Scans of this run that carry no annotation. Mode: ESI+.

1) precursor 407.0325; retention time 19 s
257.0453 | 0.087
247.0695 | 0.049
239.0382 | 0.105
229.0561 | 0.076
216.0241 | 0.067
215.0152 | 1.000
213.0604 | 0.273
213.0229 | 0.067
213.0013 | 0.049
211.0441 | 0.111
207.0367 | 0.049
203.0754 | 0.075
195.0527 | 0.097
190.9657 | 0.137
189.0602 | 0.064
189.0251 | 0.114
187.0443 | 0.058
185.0662 | 0.172
182.0810 | 0.058
174.9888 | 0.057
172.9517 | 0.056
171.0471 | 0.054
171.0102 | 0.093
167.0555 | 0.054
165.0496 | 0.057
163.0447 | 0.266
154.0514 | 0.070
147.0145 | 0.054
145.0329 | 0.463
137.0241 | 0.080
136.0399 | 0.057
135.0505 | 0.110
127.0241 | 0.087
119.0175 | 0.051
117.0376 | 0.051
101.0096 | 0.064

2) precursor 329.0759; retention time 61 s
312.0733 | 0.067
311.0673 | 0.467
294.0615 | 0.161
293.0552 | 1.000
283.0724 | 0.083
266.0674 | 0.046
265.0622 | 0.180
249.0729 | 0.085
166.0482 | 0.057
163.0370 | 0.185

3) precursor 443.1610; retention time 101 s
381.1619 | 0.120
380.1665 | 0.056
379.1623 | 0.274
206.0586 | 0.052
129.1084 | 0.054
128.1062 | 1.000
126.0917 | 0.052
111.0844 | 0.034
110.0947 | 0.055

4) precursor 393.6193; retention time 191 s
225.1588 | 0.033
153.0586 | 0.097
153.0417 | 0.091
152.0564 | 1.000
136.0611 | 0.111
135.0285 | 0.131
127.1301 | 0.038
126.1270 | 0.779

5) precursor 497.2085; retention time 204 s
439.1712 | 0.072
378.1631 | 0.086
377.1642 | 0.458
376.1696 | 0.179
375.1664 | 1.000
287.1511 | 0.064
252.0582 | 0.077
206.0561 | 0.061
182.1521 | 0.169
169.1359 | 0.055
125.1154 | 0.078
124.1116 | 0.659

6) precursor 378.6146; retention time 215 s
275.1253 | 0.038
208.1301 | 0.072
206.0606 | 0.038
180.1026 | 0.092
153.0631 | 0.038
153.0420 | 0.079
152.0560 | 1.000
145.1044 | 0.031
136.0591 | 0.058
135.0303 | 0.126
126.1281 | 0.071
124.0760 | 0.030
112.1126 | 0.261

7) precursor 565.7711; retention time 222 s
565.7700 | 0.351
557.2640 | 0.088
556.7668 | 0.162
542.2700 | 0.056
536.7638 | 0.140
536.2639 | 0.643
535.7615 | 1.000
528.2668 | 0.040
527.7582 | 0.097
527.2540 | 0.275
526.7559 | 0.606
518.7446 | 0.040
518.2536 | 0.051
512.7423 | 0.085
512.2427 | 0.116
458.2093 | 0.086
457.7066 | 0.244
457.2079 | 0.469
255.2044 | 0.043
179.1071 | 0.043
161.1330 | 0.079
121.0655 | 0.099

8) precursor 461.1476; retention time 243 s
461.1487 | 0.091
427.1724 | 0.085
426.1760 | 0.174
425.1725 | 1.000
393.1600 | 0.029
335.1564 | 0.056
327.1211 | 0.037
309.1107 | 0.044
276.1411 | 0.034
140.1065 | 0.186

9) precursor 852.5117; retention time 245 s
852.5128 | 1.000

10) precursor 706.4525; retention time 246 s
706.4521 | 1.000
644.0155 | 0.031
622.0264 | 0.010

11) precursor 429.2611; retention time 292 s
429.2629 | 1.000
427.2144 | 0.089
371.2579 | 0.057
353.2476 | 0.101
335.2302 | 0.047
310.2379 | 0.040
242.1247 | 0.045

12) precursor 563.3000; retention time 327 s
549.3033 | 0.188
548.2971 | 1.000
530.2871 | 0.264
508.3034 | 0.123
492.3035 | 0.096
491.2997 | 0.288
490.2956 | 0.846
338.2602 | 0.124
337.2532 | 0.302
319.2477 | 0.180
236.0923 | 0.140
209.1301 | 0.108

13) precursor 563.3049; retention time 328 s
548.2977 | 1.000
530.2903 | 0.262
490.2916 | 0.460
337.2495 | 0.247
213.1613 | 0.219

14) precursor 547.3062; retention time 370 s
533.3069 | 0.322
532.3037 | 1.000
514.2973 | 0.100
493.3159 | 0.086
492.3107 | 0.426
382.2082 | 0.081
339.2663 | 0.242

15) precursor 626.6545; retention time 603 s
625.0353 | 0.089
624.0334 | 0.650
623.0320 | 1.000
622.0267 | 0.038
560.0135 | 0.017
559.0162 | 0.059
542.0150 | 0.063
541.0100 | 0.157
540.0055 | 0.034
479.9875 | 0.025
478.9967 | 0.052
477.9921 | 0.042
476.9968 | 0.046
456.9969 | 0.021
416.9754 | 0.023
414.9527 | 0.019
394.9677 | 0.023
393.9684 | 0.025
351.9572 | 0.029
330.9575 | 0.022
289.9388 | 0.037
245.9366 | 0.018
212.9162 | 0.018
190.9012 | 0.040

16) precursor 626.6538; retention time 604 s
625.0359 | 0.093
624.0322 | 0.772
623.0317 | 1.000
622.0276 | 0.075
560.0153 | 0.034
559.0187 | 0.057
558.0200 | 0.019
542.0051 | 0.053
541.0084 | 0.169
539.9967 | 0.047
479.9957 | 0.021
478.9965 | 0.062
477.9868 | 0.021
475.9987 | 0.033
456.9866 | 0.031
455.9908 | 0.019
416.9758 | 0.027
415.9786 | 0.024
394.9701 | 0.044
393.9653 | 0.047
351.9622 | 0.024
331.9502 | 0.032
289.9374 | 0.019
190.9003 | 0.070

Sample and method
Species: Homo sapiens
Acquired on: impact
Clinical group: ulcerative colitis
Material: feces
Treatment: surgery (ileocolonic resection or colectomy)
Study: SEED Grants - IBD Fecal
Repository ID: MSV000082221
